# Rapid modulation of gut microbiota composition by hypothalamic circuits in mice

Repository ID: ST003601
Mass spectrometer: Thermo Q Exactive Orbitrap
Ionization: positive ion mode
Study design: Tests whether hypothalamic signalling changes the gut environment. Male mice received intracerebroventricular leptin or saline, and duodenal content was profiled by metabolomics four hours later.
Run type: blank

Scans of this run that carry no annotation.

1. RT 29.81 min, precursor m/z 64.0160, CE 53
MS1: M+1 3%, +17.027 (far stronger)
|m/z (Th)|INTENSITY|
|-----|-----|
|60.4344|456|
|64.0186|1000|

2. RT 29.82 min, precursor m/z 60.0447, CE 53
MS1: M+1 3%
|m/z (Th)|INTENSITY|
|-----|-----|
|60.0447|398|
|60.0811|1000|

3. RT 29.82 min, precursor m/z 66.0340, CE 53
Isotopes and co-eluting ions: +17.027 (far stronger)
|m/z (Th)|INTENSITY|
|-----|-----|
|53.0027|43|
|66.0340|1000|

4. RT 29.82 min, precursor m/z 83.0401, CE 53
|m/z (Th)|INTENSITY|
|-----|-----|
|51.5023|882|
|51.7524|938|
|53.5610|803|
|74.0965|1000|

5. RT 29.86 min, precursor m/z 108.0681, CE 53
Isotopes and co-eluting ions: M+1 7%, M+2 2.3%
|m/z (Th)|INTENSITY|
|-----|-----|
|51.7314|809|
|59.2555|810|
|62.7159|930|
|82.6915|921|
|102.0269|1000|

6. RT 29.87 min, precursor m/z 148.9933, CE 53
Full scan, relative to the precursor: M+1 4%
|m/z (Th)|INTENSITY|
|-----|-----|
|51.1682|936|
|53.2905|853|
|53.6980|963|
|54.0942|796|
|56.3809|962|
|77.0537|1000|
|78.0084|869|
|89.6437|965|

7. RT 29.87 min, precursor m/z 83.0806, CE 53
|m/z (Th)|INTENSITY|
|-----|-----|
|50.5479|1000|
|51.1986|870|
|54.9862|1000|
|61.8815|988|
|67.1503|987|

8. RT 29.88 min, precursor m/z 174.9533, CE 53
|m/z (Th)|INTENSITY|
|-----|-----|
|55.3427|794|
|64.5216|767|
|67.3663|769|
|92.0029|1000|
|124.5031|779|
|146.8787|850|

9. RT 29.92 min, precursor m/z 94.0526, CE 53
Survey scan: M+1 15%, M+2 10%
|m/z (Th)|INTENSITY|
|-----|-----|
|53.0265|923|
|92.0009|945|
|94.0530|1000|

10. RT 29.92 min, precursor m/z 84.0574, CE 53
|m/z (Th)|INTENSITY|
|-----|-----|
|56.8817|883|
|57.2204|965|
|60.1029|976|
|82.2425|1000|

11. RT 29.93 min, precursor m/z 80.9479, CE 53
|m/z (Th)|INTENSITY|
|-----|-----|
|53.9979|474|
|54.0342|1000|
|62.9591|14|
|67.0292|17|

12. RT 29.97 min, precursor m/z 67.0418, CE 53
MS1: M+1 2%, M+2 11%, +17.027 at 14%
|m/z (Th)|INTENSITY|
|-----|-----|
|65.2264|1000|

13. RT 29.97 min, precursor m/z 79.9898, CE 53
|m/z (Th)|INTENSITY|
|-----|-----|
|52.0185|1000|

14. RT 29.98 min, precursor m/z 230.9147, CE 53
|m/z (Th)|INTENSITY|
|-----|-----|
|55.4586|653|
|60.2548|710|
|60.4998|639|
|62.8677|690|
|67.8518|707|
|73.4028|704|
|74.6581|730|
|89.6209|717|
|92.0023|1000|
|97.4259|697|
|99.6167|751|
|145.9837|789|
|152.2382|688|
|161.7511|698|
|203.9601|784|

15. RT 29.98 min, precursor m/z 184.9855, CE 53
|m/z (Th)|INTENSITY|
|-----|-----|
|51.0365|643|
|92.0042|1000|
|105.9874|741|
|111.0570|736|

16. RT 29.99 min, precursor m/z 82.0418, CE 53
|m/z (Th)|INTENSITY|
|-----|-----|
|52.9153|683|
|55.0012|926|
|55.0374|1000|
|78.9158|801|

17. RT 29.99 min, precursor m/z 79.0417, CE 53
|m/z (Th)|INTENSITY|
|-----|-----|
|52.0186|1000|
|66.6360|71|
|68.5658|60|
|69.9585|55|
|70.5740|71|
|71.8331|60|
|79.0418|67|

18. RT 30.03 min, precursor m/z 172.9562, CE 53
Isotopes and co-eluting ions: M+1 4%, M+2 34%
|m/z (Th)|INTENSITY|
|-----|-----|
|57.3871|618|
|90.9036|907|
|92.0048|1000|
|138.2610|852|

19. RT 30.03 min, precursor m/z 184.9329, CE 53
|m/z (Th)|INTENSITY|
|-----|-----|
|61.4001|795|
|62.2699|853|
|63.7875|668|
|78.9827|733|
|92.0013|1000|
|114.3700|815|
|123.7933|693|

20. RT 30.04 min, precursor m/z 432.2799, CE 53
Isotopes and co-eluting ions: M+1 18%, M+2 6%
|m/z (Th)|INTENSITY|
|-----|-----|
|70.0962|426|
|89.0597|540|
|92.0025|533|
|415.2533|1000|
|432.2813|842|

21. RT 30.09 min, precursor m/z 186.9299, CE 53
|m/z (Th)|INTENSITY|
|-----|-----|
|59.3123|535|
|60.5713|514|
|62.9294|1000|
|84.8810|626|
|85.6111|579|
|92.0022|955|
|114.2110|708|
|141.2711|632|

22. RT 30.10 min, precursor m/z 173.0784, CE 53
|m/z (Th)|INTENSITY|
|-----|-----|
|64.4014|651|
|75.9281|735|
|83.2128|768|
|92.0036|1000|
|158.3458|730|
|173.0795|766|

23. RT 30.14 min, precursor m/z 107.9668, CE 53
|m/z (Th)|INTENSITY|
|-----|-----|
|54.5005|465|
|60.2271|506|
|67.0417|1000|
|92.0015|843|

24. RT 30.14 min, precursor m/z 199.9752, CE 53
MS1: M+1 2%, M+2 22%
|m/z (Th)|INTENSITY|
|-----|-----|
|50.4417|859|
|56.3247|812|
|79.8744|823|
|122.2580|938|
|164.7306|1000|

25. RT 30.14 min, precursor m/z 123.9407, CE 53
|m/z (Th)|INTENSITY|
|-----|-----|
|92.0018|1000|
|94.0662|493|
|120.8684|504|

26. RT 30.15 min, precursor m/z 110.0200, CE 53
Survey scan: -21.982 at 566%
|m/z (Th)|INTENSITY|
|-----|-----|
|55.2757|946|
|57.3365|741|
|57.8078|942|
|57.9031|1000|
|59.7563|779|
|63.7812|798|
|66.2451|864|
|69.0452|875|
|92.3580|989|
|102.7335|916|

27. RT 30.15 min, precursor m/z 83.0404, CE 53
|m/z (Th)|INTENSITY|
|-----|-----|
|54.5814|794|
|55.2080|944|
|58.5620|879|
|60.0868|1000|
|69.7320|959|

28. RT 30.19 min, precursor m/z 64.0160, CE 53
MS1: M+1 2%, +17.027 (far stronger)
|m/z (Th)|INTENSITY|
|-----|-----|
|63.1184|531|
|64.0184|1000|

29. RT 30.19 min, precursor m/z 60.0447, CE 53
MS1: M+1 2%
|m/z (Th)|INTENSITY|
|-----|-----|
|56.4249|64|
|60.0448|1000|

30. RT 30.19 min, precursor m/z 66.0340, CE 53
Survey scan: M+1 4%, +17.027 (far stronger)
|m/z (Th)|INTENSITY|
|-----|-----|
|64.2222|46|
|66.0340|1000|

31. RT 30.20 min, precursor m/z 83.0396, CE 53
|m/z (Th)|INTENSITY|
|-----|-----|
|54.7517|805|
|65.8924|1000|
|74.6077|961|

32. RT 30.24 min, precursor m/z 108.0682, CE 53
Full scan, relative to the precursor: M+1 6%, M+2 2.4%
|m/z (Th)|INTENSITY|
|-----|-----|
|59.9800|1000|
|60.0056|768|
|66.0339|925|
|93.0577|841|

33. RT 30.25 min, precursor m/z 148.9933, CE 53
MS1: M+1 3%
|m/z (Th)|INTENSITY|
|-----|-----|
|53.6327|534|
|55.1331|627|
|56.4431|494|
|59.2414|518|
|68.9739|553|
|92.0035|1000|
|115.2511|612|
|130.7285|678|
|131.2028|684|

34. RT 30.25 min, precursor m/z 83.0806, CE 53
|m/z (Th)|INTENSITY|
|-----|-----|
|50.1230|816|
|63.3051|803|
|69.3317|829|
|74.0965|1000|

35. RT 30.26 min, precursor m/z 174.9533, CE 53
|m/z (Th)|INTENSITY|
|-----|-----|
|52.5905|899|
|55.0271|773|
|58.1643|917|
|71.3163|832|
|86.3849|904|
|97.5610|859|
|107.4114|895|
|133.2164|1000|

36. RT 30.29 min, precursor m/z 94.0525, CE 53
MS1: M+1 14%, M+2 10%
|m/z (Th)|INTENSITY|
|-----|-----|
|52.0187|1000|
|56.2297|604|
|57.2044|639|
|61.8429|604|
|63.0326|772|
|65.4785|579|
|66.7046|584|
|70.4757|672|
|79.3127|685|

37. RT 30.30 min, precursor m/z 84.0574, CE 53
|m/z (Th)|INTENSITY|
|-----|-----|
|56.0496|1000|
|65.9066|677|

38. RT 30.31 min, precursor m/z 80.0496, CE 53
|m/z (Th)|INTENSITY|
|-----|-----|
|50.2596|333|
|51.4454|399|
|63.6164|371|
|69.2583|418|
|80.0498|1000|

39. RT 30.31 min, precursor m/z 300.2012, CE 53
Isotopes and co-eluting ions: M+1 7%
|m/z (Th)|INTENSITY|
|-----|-----|
|52.5403|344|
|134.0650|364|
|143.4683|442|
|283.1760|1000|

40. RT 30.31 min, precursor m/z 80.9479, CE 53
|m/z (Th)|INTENSITY|
|-----|-----|
|53.9979|492|
|54.0342|1000|
|77.9738|16|

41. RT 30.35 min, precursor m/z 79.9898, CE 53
|m/z (Th)|INTENSITY|
|-----|-----|
|52.5163|645|
|53.9432|930|
|58.6426|728|
|59.5672|1000|
|73.5040|852|

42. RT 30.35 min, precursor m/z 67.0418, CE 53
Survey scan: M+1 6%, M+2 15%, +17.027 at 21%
|m/z (Th)|INTENSITY|
|-----|-----|
|66.0341|1000|
|67.0293|869|
|67.0372|150|

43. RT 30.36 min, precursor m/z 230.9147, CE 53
|m/z (Th)|INTENSITY|
|-----|-----|
|70.4781|532|
|83.6214|474|
|85.7700|486|
|92.0019|1000|
|98.4141|589|
|193.4334|578|
|195.0313|547|

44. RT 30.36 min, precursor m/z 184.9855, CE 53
|m/z (Th)|INTENSITY|
|-----|-----|
|55.8656|648|
|56.8081|783|
|61.3760|872|
|63.9787|869|
|72.1514|856|
|86.6926|929|
|95.7840|908|
|108.3004|1000|

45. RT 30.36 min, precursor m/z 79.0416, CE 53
|m/z (Th)|INTENSITY|
|-----|-----|
|50.7109|60|
|52.0186|1000|
|63.9980|86|
|79.0414|102|

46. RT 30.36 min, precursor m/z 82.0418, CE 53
|m/z (Th)|INTENSITY|
|-----|-----|
|55.0374|1000|
|61.7744|365|

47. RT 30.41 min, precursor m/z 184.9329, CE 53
|m/z (Th)|INTENSITY|
|-----|-----|
|55.9029|527|
|56.1443|503|
|61.3928|578|
|61.4967|521|
|81.1333|696|
|92.0024|1000|
|152.9288|608|
|156.5160|624|

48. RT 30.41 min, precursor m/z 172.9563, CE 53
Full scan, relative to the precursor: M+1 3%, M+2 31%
|m/z (Th)|INTENSITY|
|-----|-----|
|84.5733|860|
|92.0013|922|
|99.2711|804|
|114.3059|1000|

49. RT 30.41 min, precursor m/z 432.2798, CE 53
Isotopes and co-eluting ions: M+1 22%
|m/z (Th)|INTENSITY|
|-----|-----|
|65.0817|272|
|66.9602|261|
|89.0598|569|
|92.0024|528|
|111.9311|323|
|184.9515|339|
|415.2546|894|
|432.2793|1000|

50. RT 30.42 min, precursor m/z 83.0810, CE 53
|m/z (Th)|INTENSITY|
|-----|-----|
|63.4113|895|
|69.6322|855|
|77.7910|1000|

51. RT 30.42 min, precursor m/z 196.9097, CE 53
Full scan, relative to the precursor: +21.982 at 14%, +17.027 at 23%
|m/z (Th)|INTENSITY|
|-----|-----|
|64.0465|971|
|72.4522|827|
|80.4983|866|
|115.4463|1000|
|146.4653|874|
|156.0985|982|

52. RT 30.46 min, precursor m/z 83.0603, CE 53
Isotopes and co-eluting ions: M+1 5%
|m/z (Th)|INTENSITY|
|-----|-----|
|67.7071|1000|

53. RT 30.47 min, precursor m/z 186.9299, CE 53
|m/z (Th)|INTENSITY|
|-----|-----|
|60.9203|426|
|62.9295|1000|
|92.0008|730|
|92.0057|653|
|111.1422|502|

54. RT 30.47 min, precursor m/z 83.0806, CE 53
|m/z (Th)|INTENSITY|
|-----|-----|
|60.0165|324|
|74.0606|453|
|74.0965|1000|

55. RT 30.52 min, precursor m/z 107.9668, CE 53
|m/z (Th)|INTENSITY|
|-----|-----|
|69.4062|665|
|78.3285|887|
|86.7611|780|
|90.8770|871|
|92.0009|1000|
|96.5292|779|

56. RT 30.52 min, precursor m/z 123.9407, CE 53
|m/z (Th)|INTENSITY|
|-----|-----|
|92.0022|1000|
|94.9104|588|
|111.9331|741|

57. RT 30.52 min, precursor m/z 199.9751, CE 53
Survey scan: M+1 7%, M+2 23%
|m/z (Th)|INTENSITY|
|-----|-----|
|52.8962|878|
|53.8341|782|
|55.2596|886|
|62.2549|839|
|78.1712|975|
|79.7674|952|
|86.4932|948|
|89.9789|1000|

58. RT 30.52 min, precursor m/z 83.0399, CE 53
|m/z (Th)|INTENSITY|
|-----|-----|
|52.8109|613|
|70.9442|771|
|74.0969|1000|

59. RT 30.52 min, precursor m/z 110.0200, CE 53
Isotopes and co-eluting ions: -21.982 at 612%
|m/z (Th)|INTENSITY|
|-----|-----|
|73.1049|553|
|92.0020|1000|
|105.0560|603|

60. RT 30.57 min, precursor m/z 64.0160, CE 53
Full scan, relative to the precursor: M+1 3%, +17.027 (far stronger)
|m/z (Th)|INTENSITY|
|-----|-----|
|61.9496|303|
|64.0183|1000|

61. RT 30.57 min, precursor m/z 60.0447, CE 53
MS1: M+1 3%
|m/z (Th)|INTENSITY|
|-----|-----|
|60.0447|463|
|60.0811|1000|

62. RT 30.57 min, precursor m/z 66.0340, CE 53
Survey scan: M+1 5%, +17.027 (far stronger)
|m/z (Th)|INTENSITY|
|-----|-----|
|66.0340|1000|

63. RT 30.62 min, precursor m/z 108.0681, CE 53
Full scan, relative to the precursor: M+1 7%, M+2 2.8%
|m/z (Th)|INTENSITY|
|-----|-----|
|66.0340|905|
|68.9972|935|
|83.9475|980|
|89.9550|1000|
|98.9982|806|
